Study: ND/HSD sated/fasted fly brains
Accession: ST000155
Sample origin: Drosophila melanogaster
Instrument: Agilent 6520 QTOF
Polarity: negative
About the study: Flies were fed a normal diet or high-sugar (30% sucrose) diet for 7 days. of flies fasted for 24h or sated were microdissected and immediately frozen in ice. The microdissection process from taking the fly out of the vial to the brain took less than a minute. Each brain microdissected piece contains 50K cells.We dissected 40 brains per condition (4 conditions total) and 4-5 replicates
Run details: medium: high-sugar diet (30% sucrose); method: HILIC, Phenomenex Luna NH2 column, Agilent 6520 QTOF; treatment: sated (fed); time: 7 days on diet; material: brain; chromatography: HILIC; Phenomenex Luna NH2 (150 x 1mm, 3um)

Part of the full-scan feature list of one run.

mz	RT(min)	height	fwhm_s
177.040	36.30	7.4e2	24
285.048	36.32	9.6e2	7
227.201	36.40	7.2e2	44
338.897	36.42	1.1e3	25
435.083	36.42	6.5e2	29
249.031	36.43	7.6e2	8
247.049	36.48	1.1e3	7
199.170	36.48	6.6e2	11
1034.993	36.52	7.9e2	48
249.021	36.55	6.9e2	7
214.913	36.55	6.9e2	15
473.841	36.55	6.7e2	7
352.854	36.58	9.2e2	13
318.884	36.58	6.3e2	16
247.044	36.62	8.8e2	7
880.018	36.63	1.1e3	12
1042.039	36.65	9.4e2	15
234.925	36.65	9.1e2	19
1031.980	36.65	7.3e2	34
156.944	36.65	7.0e2	9
143.109	36.68	8.1e2	14
338.897	36.73	8.2e2	19
233.924	36.77	1.2e3	46
337.900	36.77	1.1e3	10
285.048	36.77	1.0e3	28
294.889	36.77	6.7e2	24
335.902	36.78	1.1e3	7
1002.920	36.85	2.0e3	9
261.060	36.85	6.8e2	15
258.923	36.87	2.0e3	4
